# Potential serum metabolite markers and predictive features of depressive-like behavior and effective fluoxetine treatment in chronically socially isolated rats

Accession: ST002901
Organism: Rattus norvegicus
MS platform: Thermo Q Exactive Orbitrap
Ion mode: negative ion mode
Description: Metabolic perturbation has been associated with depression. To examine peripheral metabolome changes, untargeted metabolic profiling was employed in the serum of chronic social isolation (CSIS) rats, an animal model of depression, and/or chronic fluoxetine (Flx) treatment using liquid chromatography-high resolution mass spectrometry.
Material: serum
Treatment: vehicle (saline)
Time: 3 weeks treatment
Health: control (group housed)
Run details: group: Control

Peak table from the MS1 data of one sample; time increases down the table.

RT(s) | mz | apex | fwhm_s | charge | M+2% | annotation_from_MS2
484 | 256.059 | 8.7e5 | 13 | 1 | 33 |
484 | 61.988 | 8.6e5 | 20 | - | - |
484 | 153.032 | 6.4e5 | 10 | - | - |
484 | 132.869 | 5.6e5 | 17 | - | - |
487 | 89.025 | 4.0e7 | 13 | - | - |
487 | 274.003 | 1.6e6 | 13 | 1 | 5 |
487 | 571.289 | 1.6e6 | 10 | 1 | - | LPI 16:0, C25H49O12P [M-H]-
494 | 854.592 | 1.7e6 | 10 | 1 | 16 | PC 38:4, C46H84NO8P [M+HCOO]-
494 | 852.577 | 7.0e5 | 14 | 1 | - |
494 | 850.561 | 6.5e5 | 10 | 1 | - |
498 | 826.561 | 3.7e6 | 14 | 1 | 29 |
501 | 830.592 | 2.1e6 | 10 | 1 | 15 | PC 36:2, C44H84NO8P [M+HCOO]-
501 | 544.268 | 1.2e6 | 20 | 1 | 5 | C26H43NO9P-
504 | 164.073 | 1.4e7 | 10 | 1 | - |
504 | 802.562 | 8.7e6 | 13 | 1 | - | PC 34:2, C42H80NO8P [M+HCOO]-
504 | 174.100 | 2.0e6 | 10 | - | - |
504 | 313.056 | 9.5e5 | 10 | - | - |
508 | 194.104 | 1.2e7 | 13 | 1 | - |
508 | 344.135 | 6.1e5 | 13 | - | - |
511 | 818.556 | 2.2e6 | 13 | 1 | 14 |
511 | 269.088 | 1.5e6 | 13 | 1 | 2 |
511 | 778.561 | 1.1e6 | 13 | 1 | 11 |
511 | 92.035 | 5.6e5 | 47 | - | - |
514 | 155.011 | 1.5e6 | 13 | 1 | - |
514 | 105.021 | 1.5e6 | 13 | 1 | - |
514 | 91.004 | 1.4e6 | 60 | - | - |
514 | 119.036 | 7.2e5 | 39 | - | - |
514 | 71.014 | 6.2e5 | 13 | 1 | - |
517 | 135.031 | 5.7e6 | 23 | 1 | 1 |
517 | 130.089 | 5.1e6 | 13 | 1 | - |
517 | 215.033 | 3.5e6 | 13 | 1 | 34 |
517 | 61.988 | 2.1e6 | 16 | - | - |
517 | 90.028 | 1.5e6 | 60 | - | - |
517 | 149.047 | 1.1e6 | 23 | 1 | - |
517 | 242.052 | 9.0e5 | 20 | - | - |
517 | 112.987 | 8.0e5 | 16 | - | - |
517 | 111.021 | 7.5e5 | 13 | - | - |
517 | 145.015 | 5.8e5 | 16 | - | - |
517 | 175.026 | 5.7e5 | 16 | 1 | - |
521 | 157.038 | 7.5e7 | 10 | 1 | - |
521 | 114.032 | 7.6e6 | 10 | - | - |
521 | 97.005 | 2.1e6 | 10 | - | - |
521 | 158.035 | 1.1e6 | 10 | - | - |
521 | 112.053 | 8.5e5 | 13 | - | - |
524 | 272.089 | 2.2e7 | 10 | 1 | - |
524 | 226.084 | 1.1e7 | 10 | - | - |
524 | 262.060 | 9.1e5 | 10 | - | - |
531 | 857.676 | 6.8e5 | 13 | 1 | 26 |
534 | 91.004 | 1.2e6 | 20 | - | - |
537 | 167.022 | 7.4e7 | 13 | 1 | - |
537 | 203.083 | 3.7e7 | 10 | 1 | - |
537 | 747.566 | 8.1e6 | 13 | 1 | 11 |
537 | 256.094 | 5.2e6 | 13 | - | - |
537 | 116.052 | 2.7e6 | 10 | - | - |
537 | 201.125 | 2.4e6 | 10 | 1 | - |
537 | 302.099 | 2.1e6 | 13 | - | - |
537 | 516.267 | 1.5e6 | 10 | - | - |
537 | 383.146 | 1.0e6 | 10 | - | - |
537 | 745.551 | 1.0e6 | 13 | 1 | - | C39H77N2O6P [M+HCOO]-
537 | 249.088 | 9.7e5 | 10 | - | - |
537 | 300.039 | 6.6e5 | 13 | 1 | - |
540 | 224.024 | 4.8e6 | 13 | - | - |
540 | 124.009 | 1.0e6 | 13 | - | - |
540 | 170.998 | 9.9e5 | 13 | - | - |
544 | 612.331 | 1.8e6 | 13 | - | - |
544 | 614.347 | 1.5e6 | 13 | 1 | - |
547 | 588.331 | 3.0e7 | 13 | 1 | 8 | LPC 20:4, C28H50NO7P [M+HCOO]-
547 | 568.363 | 2.9e7 | 13 | 1 | 5 | LPC 18:0, C26H54NO7P [M+HCOO]-
547 | 181.073 | 3.8e6 | 13 | 1 | - |
547 | 63.153 | 1.5e6 | 10 | - | - |
547 | 508.341 | 1.1e6 | 13 | 1 | - |
547 | 528.309 | 1.1e6 | 20 | - | - |
547 | 227.078 | 9.2e5 | 13 | - | - |
547 | 592.363 | 6.6e5 | 13 | - | - |
547 | 582.378 | 6.4e5 | 13 | - | - |
550 | 564.331 | 3.0e7 | 13 | 1 | - | LPC 18:2, C26H50NO7P [M+HCOO]-
550 | 566.347 | 1.4e7 | 17 | 1 | - |
550 | 554.346 | 2.5e6 | 13 | 1 | 7 |
550 | 504.310 | 1.4e6 | 16 | 1 | - | C25H47NO7P-
550 | 62.929 | 7.6e5 | 10 | - | - |
550 | 506.325 | 5.9e5 | 17 | 1 | - |
554 | 540.331 | 5.4e7 | 13 | 1 | 5 | LPC 16:0, C24H50NO7P [M+HCOO]-
554 | 148.045 | 1.9e6 | 13 | - | - |
554 | 91.004 | 1.6e6 | 23 | - | - |
554 | 60.150 | 7.4e5 | 13 | - | - |
557 | 530.302 | 2.6e7 | 13 | 1 | 30 |
557 | 554.302 | 4.8e6 | 16 | 1 | 28 |
557 | 480.310 | 4.7e6 | 17 | 1 | 4 |
557 | 538.315 | 3.0e6 | 17 | 1 | - |
557 | 526.315 | 2.2e6 | 13 | 1 | - |
557 | 528.286 | 2.1e6 | 13 | 1 | - |
557 | 556.318 | 7.2e5 | 20 | 1 | 24 |
560 | 502.270 | 2.5e6 | 10 | - | - | C22H46NO7P [M+Cl]-
560 | 516.286 | 1.8e6 | 13 | 1 | 29 |
560 | 512.299 | 1.3e6 | 13 | 1 | 6 | LPC 14:0, C22H46NO7P [M+HCOO]-
560 | 558.333 | 1.1e6 | 23 | 1 | 34 |
560 | 710.366 | 5.5e5 | 13 | 1 | 30 |
564 | 217.048 | 7.2e6 | 13 | - | - | C6H14O6 [M+Cl]-
564 | 219.046 | 2.4e6 | 13 | - | - |
564 | 516.322 | 2.0e6 | 10 | - | - |
564 | 181.073 | 1.1e6 | 13 | - | - |
564 | 255.822 | 9.8e5 | 13 | - | - |
564 | 257.819 | 9.6e5 | 13 | - | - |
564 | 378.241 | 5.6e5 | 16 | 1 | - |
564 | 92.035 | 5.5e5 | 36 | - | - |
567 | 497.076 | 1.8e6 | 13 | 1 | - |
567 | 248.034 | 7.4e5 | 13 | - | - |
570 | 278.055 | 3.4e6 | 10 | - | - |
573 | 215.034 | 4.9e8 | 16 | 1 | 32 |
573 | 225.062 | 4.4e7 | 16 | 1 | 2 |
573 | 179.057 | 3.4e7 | 16 | 1 | 1 |
573 | 196.075 | 6.4e6 | 13 | - | - |
573 | 395.096 | 4.0e6 | 13 | 1 | 31 |
573 | 161.047 | 4.0e6 | 16 | 1 | - |
573 | 71.014 | 3.9e6 | 10 | 1 | - |
573 | 119.036 | 3.6e6 | 16 | 1 | - |
573 | 146.083 | 3.6e6 | 13 | - | - |
573 | 113.026 | 3.4e6 | 10 | 1 | - |
573 | 101.025 | 2.7e6 | 16 | 1 | - |
573 | 143.036 | 1.5e6 | 16 | 1 | - |
573 | 217.019 | 1.2e6 | 16 | - | - |
573 | 217.021 | 1.0e6 | 16 | - | - |
573 | 269.088 | 8.3e5 | 13 | - | - |
573 | 131.036 | 7.0e5 | 16 | - | - |
577 | 197.809 | 9.3e7 | 13 | 1 | 48 |
577 | 195.812 | 7.5e7 | 13 | 1 | - |
577 | 89.025 | 4.7e7 | 46 | - | - |
577 | 160.843 | 4.6e7 | 13 | 1 | 95 |
577 | 164.837 | 1.4e7 | 13 | 1 | 11 |
577 | 201.803 | 9.1e6 | 13 | - | - |
577 | 193.816 | 4.4e6 | 13 | - | - |
577 | 158.848 | 2.7e6 | 13 | - | - |
577 | 215.042 | 2.4e6 | 19 | - | - |
577 | 259.130 | 1.8e6 | 16 | - | - |
577 | 339.898 | 1.0e6 | 16 | - | - |
577 | 207.838 | 9.2e5 | 23 | - | - |
577 | 205.840 | 8.5e5 | 19 | - | - |
577 | 303.921 | 8.4e5 | 10 | - | - |
577 | 149.047 | 7.4e5 | 19 | - | - |
577 | 289.069 | 7.2e5 | 13 | - | - |
577 | 125.874 | 6.7e5 | 16 | - | - |
577 | 203.800 | 6.7e5 | 19 | - | - |
577 | 215.017 | 5.8e5 | 16 | - | - |
580 | 135.031 | 2.0e6 | 10 | - | - |
580 | 91.004 | 1.8e6 | 33 | - | - |
580 | 152.049 | 1.2e6 | 10 | - | - |
580 | 116.073 | 8.5e5 | 13 | - | - |
580 | 92.929 | 7.7e5 | 19 | - | - |
580 | 72.943 | 6.2e5 | 10 | - | - |
580 | 94.926 | 6.0e5 | 36 | - | - |
583 | 262.013 | 2.4e6 | 16 | 2 | - |
583 | 525.034 | 2.4e6 | 13 | 1 | - |
583 | 87.973 | 1.3e6 | 13 | - | - |
583 | 245.043 | 1.1e6 | 13 | - | - |
583 | 80.975 | 7.7e5 | 16 | - | - |
583 | 134.896 | 6.3e5 | 33 | - | - |
586 | 140.977 | 3.4e6 | 13 | - | - |
586 | 70.946 | 2.9e6 | 13 | - | - |
586 | 192.081 | 5.8e5 | 13 | - | - |
590 | 89.970 | 1.3e6 | 20 | - | - |
590 | 144.971 | 1.1e6 | 17 | - | - |
593 | 89.025 | 2.6e7 | 13 | - | - |
596 | 70.946 | 3.5e6 | 20 | - | - |
596 | 195.977 | 3.5e6 | 23 | - | - |
596 | 142.974 | 3.4e6 | 23 | - | - |
596 | 193.980 | 2.6e6 | 23 | - | - |
596 | 72.943 | 2.4e6 | 20 | - | - |
596 | 80.975 | 1.6e6 | 13 | - | - |
596 | 153.870 | 9.0e5 | 13 | - | - |
596 | 329.483 | 7.9e5 | 20 | - | - |
596 | 82.972 | 7.7e5 | 26 | - | - |
596 | 125.948 | 7.4e5 | 20 | - | - |
596 | 462.989 | 7.2e5 | 20 | - | - |
596 | 328.484 | 6.8e5 | 20 | - | - |
596 | 354.986 | 6.4e5 | 17 | - | - |
596 | 355.984 | 5.7e5 | 17 | - | - |
599 | 89.025 | 4.7e7 | 13 | - | - |
599 | 160.843 | 1.8e7 | 23 | - | - |
599 | 134.896 | 4.4e6 | 19 | - | - |
599 | 136.893 | 1.3e6 | 19 | - | - |
603 | 215.033 | 2.5e8 | 13 | 1 | 34 |
603 | 152.049 | 1.0e7 | 13 | 1 | 33 |
603 | 395.096 | 1.2e6 | 10 | - | - |
603 | 126.937 | 6.5e5 | 46 | - | - |
603 | 217.019 | 6.0e5 | 13 | - | - |
603 | 217.021 | 5.8e5 | 10 | - | - |
606 | 180.067 | 1.2e7 | 13 | 1 | - |
606 | 360.130 | 1.1e7 | 13 | - | - |
606 | 162.078 | 4.9e6 | 10 | 1 | - |
606 | 87.009 | 4.4e6 | 13 | 1 | 3 |
606 | 190.095 | 1.6e6 | 13 | - | - |
609 | 225.062 | 2.0e8 | 13 | 1 | 2 |
609 | 179.057 | 1.4e8 | 13 | 1 | 1 |
609 | 89.025 | 7.5e7 | 13 | 1 | 1 |
609 | 113.026 | 1.8e7 | 13 | 1 | 1 |
609 | 161.047 | 1.7e7 | 13 | 1 | 1 |
609 | 119.036 | 1.6e7 | 13 | 1 | - |
609 | 101.025 | 1.2e7 | 13 | 1 | - |
609 | 143.036 | 8.8e6 | 13 | 1 | - |
609 | 269.088 | 4.5e6 | 13 | 1 | - |
609 | 131.036 | 3.4e6 | 13 | - | - |
609 | 149.046 | 3.2e6 | 16 | 1 | - |
609 | 61.988 | 8.7e5 | 19 | - | - |
609 | 165.041 | 7.9e5 | 16 | - | - |
609 | 92.035 | 7.1e5 | 23 | - | - |
609 | 125.026 | 6.6e5 | 13 | - | - |
609 | 72.017 | 6.5e5 | 13 | - | - |
612 | 91.004 | 1.9e6 | 29 | - | - |
612 | 207.051 | 1.3e6 | 62 | 1 | - |
612 | 75.009 | 1.1e6 | 19 | - | - |
612 | 342.083 | 7.0e5 | 13 | - | - |
612 | 294.119 | 6.7e5 | 13 | - | - |
612 | 177.041 | 6.2e5 | 46 | - | - |
615 | 133.015 | 1.9e6 | 16 | 1 | - |
615 | 275.054 | 1.7e6 | 10 | - | - |
615 | 242.052 | 9.7e5 | 19 | 1 | - |
615 | 212.024 | 8.9e5 | 13 | - | - |
615 | 147.031 | 7.5e5 | 16 | - | - | C5H7O5-
615 | 103.041 | 5.5e5 | 36 | - | - |
619 | 135.031 | 1.2e7 | 19 | 1 | 1 |
622 | 160.843 | 1.8e6 | 16 | 1 | 98 |
622 | 75.009 | 8.8e5 | 20 | - | - |
625 | 197.809 | 1.9e6 | 13 | - | - |
625 | 195.811 | 1.5e6 | 13 | - | - |
625 | 199.806 | 9.6e5 | 13 | - | - |
625 | 255.822 | 8.4e5 | 13 | - | - |
625 | 257.819 | 8.1e5 | 13 | - | - |
628 | 134.896 | 1.9e6 | 10 | - | - |
628 | 231.932 | 1.5e6 | 26 | - | - |
628 | 98.950 | 8.2e5 | 13 | - | - |
628 | 136.893 | 5.8e5 | 10 | - | - |
632 | 89.025 | 4.2e7 | 13 | - | - |
632 | 243.968 | 1.0e6 | 13 | - | - |
632 | 100.935 | 9.6e5 | 13 | - | - |
632 | 116.930 | 8.6e5 | 13 | - | - |
632 | 144.924 | 6.4e5 | 13 | - | - |
632 | 289.973 | 6.2e5 | 10 | - | - |
632 | 119.036 | 5.8e5 | 16 | - | - |
638 | 89.025 | 4.3e7 | 30 | - | - |
645 | 128.961 | 8.4e7 | 13 | 1 | 7 |
645 | 296.882 | 1.4e7 | 13 | 1 | 21 |
645 | 380.844 | 1.3e7 | 13 | 1 | 28 |
645 | 464.805 | 9.1e6 | 13 | 1 | 34 |
645 | 548.766 | 7.0e6 | 13 | 1 | 42 |
645 | 212.921 | 6.3e6 | 13 | 1 | 16 |
645 | 632.728 | 4.3e6 | 13 | 1 | 49 |
645 | 716.690 | 2.9e6 | 13 | 1 | 57 |
645 | 800.651 | 1.8e6 | 13 | 1 | 71 |
645 | 172.986 | 1.0e6 | 17 | 1 | 10 |
645 | 552.762 | 5.8e5 | 13 | - | - |
648 | 91.004 | 2.1e6 | 33 | - | - |
648 | 206.104 | 1.2e6 | 17 | 1 | - |
655 | 92.035 | 6.5e5 | 26 | - | - |
658 | 187.110 | 5.8e5 | 13 | - | - |
662 | 87.009 | 1.5e6 | 26 | - | - |
662 | 75.009 | 6.2e5 | 40 | - | - |
662 | 269.088 | 5.6e5 | 16 | 1 | - |
668 | 130.052 | 6.7e5 | 13 | - | - |
671 | 124.009 | 1.7e8 | 13 | 1 | 5 |
671 | 91.004 | 2.0e6 | 13 | - | - |
671 | 125.008 | 1.3e6 | 13 | - | - |
671 | 271.004 | 1.2e6 | 13 | - | - |
671 | 133.015 | 8.7e5 | 13 | - | - |
671 | 231.932 | 7.2e5 | 13 | - | - |
671 | 125.006 | 5.9e5 | 13 | - | - |
675 | 135.031 | 1.0e7 | 20 | 1 | - |
675 | 165.041 | 6.8e6 | 13 | 1 | - |
675 | 191.996 | 1.2e6 | 16 | - | - |
675 | 75.009 | 8.5e5 | 59 | - | - |
675 | 149.046 | 8.5e5 | 16 | - | - |
675 | 92.035 | 7.9e5 | 62 | - | - |
675 | 195.051 | 6.3e5 | 13 | - | - | C6H11O7-
678 | 118.052 | 4.4e7 | 13 | - | - |
678 | 89.025 | 4.0e7 | 26 | 1 | - |
678 | 186.039 | 2.9e7 | 10 | 1 | - |
681 | 102.958 | 7.3e5 | 42 | - | - |
681 | 112.982 | 6.4e5 | 26 | - | - |
684 | 112.987 | 2.1e8 | 39 | 1 | - |
684 | 248.961 | 5.2e7 | 36 | 1 | 2 |
684 | 180.974 | 3.8e7 | 36 | - | - |
684 | 198.050 | 6.0e6 | 13 | - | - |
684 | 130.063 | 2.9e6 | 13 | - | - |
684 | 521.913 | 2.8e6 | 33 | - | - |
684 | 402.012 | 2.7e6 | 10 | - | - |
684 | 334.024 | 2.6e6 | 13 | - | - |
684 | 157.013 | 2.6e6 | 46 | - | - |
684 | 88.041 | 2.3e6 | 13 | 1 | - |
684 | 537.986 | 2.1e6 | 10 | - | - |
684 | 266.037 | 2.0e6 | 13 | - | - |
684 | 173.094 | 1.3e6 | 20 | - | - |
684 | 466.938 | 8.5e5 | 36 | - | - |
684 | 241.081 | 7.4e5 | 13 | - | - |
691 | 316.948 | 5.5e7 | 36 | 1 | 2 |
691 | 384.936 | 4.2e7 | 36 | 1 | 3 |
691 | 112.983 | 1.4e6 | 23 | - | - |
691 | 112.990 | 9.4e5 | 42 | - | - |
691 | 731.881 | 7.2e5 | 23 | 1 | - |
691 | 330.964 | 6.4e5 | 33 | - | - |
691 | 589.399 | 6.0e5 | 23 | - | - |
691 | 112.992 | 5.6e5 | 39 | - | - |
694 | 452.923 | 3.7e7 | 33 | 1 | 3 |
694 | 520.910 | 3.0e7 | 33 | - | - |
694 | 588.898 | 2.7e7 | 33 | 1 | 4 |
694 | 656.885 | 2.3e7 | 29 | 1 | 3 |
694 | 724.873 | 1.7e7 | 29 | 1 | 4 |
694 | 792.860 | 1.1e7 | 23 | 1 | 4 |
694 | 690.879 | 6.0e6 | 23 | 1 | - |
694 | 758.867 | 6.0e6 | 23 | 1 | - |
694 | 622.892 | 5.5e6 | 23 | 1 | - |
694 | 860.848 | 3.6e6 | 23 | 1 | 4 |
694 | 826.854 | 2.4e6 | 23 | 1 | - |
694 | 725.375 | 1.8e6 | 23 | 2 | - |
694 | 114.991 | 1.7e6 | 39 | - | - |
694 | 759.368 | 1.6e6 | 23 | 2 | - |
694 | 691.381 | 1.6e6 | 23 | 2 | - |
694 | 657.387 | 1.6e6 | 26 | - | - |
694 | 793.362 | 1.3e6 | 23 | 2 | - |
694 | 181.977 | 1.3e6 | 36 | - | - |
694 | 623.393 | 1.1e6 | 26 | 2 | - |
694 | 72.990 | 1.0e6 | 23 | - | - |
694 | 522.914 | 1.0e6 | 33 | - | - |
694 | 602.913 | 9.0e5 | 29 | 1 | - |
694 | 534.925 | 8.9e5 | 29 | 1 | - |
694 | 398.951 | 7.8e5 | 29 | - | - |
694 | 670.901 | 6.7e5 | 29 | 1 | - |
694 | 554.904 | 6.2e5 | 29 | 1 | - |
694 | 827.356 | 6.1e5 | 26 | 2 | - |
694 | 663.893 | 5.7e5 | 23 | - | - |
694 | 697.887 | 5.7e5 | 23 | - | - |
701 | 112.983 | 1.0e6 | 23 | - | - |
704 | 146.047 | 8.9e6 | 13 | - | - |
704 | 236.016 | 6.9e6 | 13 | 1 | - |
704 | 304.003 | 4.3e6 | 13 | - | - |
704 | 168.029 | 3.8e6 | 13 | - | - |
704 | 371.990 | 3.6e6 | 13 | - | - |
704 | 214.034 | 2.9e6 | 13 | - | - |
704 | 439.977 | 2.9e6 | 13 | - | - |
704 | 507.965 | 2.6e6 | 13 | - | - |
704 | 643.940 | 2.3e6 | 13 | - | - |
704 | 575.952 | 2.2e6 | 13 | - | - |
704 | 711.928 | 1.6e6 | 13 | - | - |
704 | 779.915 | 1.4e6 | 13 | - | - |
704 | 718.400 | 1.1e6 | 13 | - | - |
704 | 684.407 | 9.7e5 | 13 | - | - |
704 | 128.037 | 9.3e5 | 13 | - | - |
704 | 786.388 | 9.1e5 | 13 | - | - |
717 | 89.025 | 3.6e7 | 23 | - | - |
717 | 349.024 | 6.5e6 | 10 | 1 | - |
717 | 417.011 | 4.8e6 | 13 | 1 | - |
717 | 225.062 | 4.5e6 | 13 | 1 | 2 |
717 | 484.999 | 3.2e6 | 13 | - | - |
717 | 552.986 | 2.0e6 | 13 | - | - |
717 | 620.974 | 1.3e6 | 13 | - | - |
717 | 653.050 | 9.2e5 | 10 | - | - |
720 | 145.063 | 1.8e8 | 13 | 1 | 1 |
720 | 213.050 | 4.4e7 | 13 | 1 | - |
720 | 313.113 | 2.6e7 | 10 | - | - |
720 | 127.053 | 1.3e7 | 13 | - | - |
720 | 281.037 | 9.7e6 | 13 | 1 | - |
720 | 128.037 | 7.3e6 | 13 | 1 | - |
720 | 517.075 | 2.2e6 | 13 | - | - |
720 | 146.060 | 1.4e6 | 13 | - | - |
720 | 257.076 | 1.2e6 | 13 | - | - |
720 | 585.063 | 1.1e6 | 10 | - | - |
727 | 164.040 | 3.0e6 | 13 | - | - |
727 | 104.036 | 1.8e6 | 10 | - | - |
727 | 87.009 | 1.3e6 | 55 | - | - |
727 | 232.026 | 9.5e5 | 13 | 1 | - |
730 | 91.004 | 2.1e6 | 29 | - | - |
730 | 199.034 | 1.4e6 | 13 | 1 | - |
730 | 74.025 | 1.0e6 | 10 | - | - |
730 | 193.036 | 6.4e5 | 19 | 1 | - |
733 | 172.024 | 5.4e6 | 13 | 1 | - |
733 | 231.060 | 4.2e6 | 13 | - | - |
733 | 74.025 | 2.7e6 | 10 | - | - |
733 | 108.044 | 2.0e6 | 10 | - | - |
733 | 258.071 | 1.9e6 | 13 | - | - |
733 | 105.040 | 1.6e6 | 13 | - | - |
733 | 113.037 | 1.6e6 | 13 | - | - |
733 | 135.031 | 1.4e6 | 16 | 1 | - |
733 | 188.105 | 1.1e6 | 13 | - | - |
733 | 148.063 | 6.4e5 | 10 | - | - |
740 | 132.031 | 2.4e6 | 13 | 1 | - |
740 | 137.042 | 8.0e5 | 16 | - | - |
759 | 89.025 | 3.4e7 | 13 | 1 | 1 |
759 | 203.068 | 1.4e6 | 13 | - | - |
763 | 92.035 | 7.4e5 | 20 | - | - |
766 | 131.084 | 4.0e7 | 13 | 1 | - |
766 | 89.025 | 3.6e7 | 13 | 1 | 1 |
766 | 174.089 | 3.3e7 | 13 | 1 | 1 |
766 | 349.184 | 2.9e6 | 13 | - | - |
766 | 91.004 | 2.3e6 | 26 | - | - |
766 | 165.041 | 2.2e6 | 16 | 1 | 1 |
766 | 195.052 | 1.7e6 | 16 | 1 | 1 | C6H11O7-
766 | 242.076 | 1.6e6 | 13 | 1 | - |
766 | 371.166 | 8.0e5 | 13 | - | - |
776 | 91.004 | 2.0e6 | 57 | - | - |
776 | 92.035 | 7.2e5 | 30 | - | - |
783 | 274.104 | 3.0e6 | 13 | 1 | - |
783 | 91.004 | 1.8e6 | 17 | - | - |
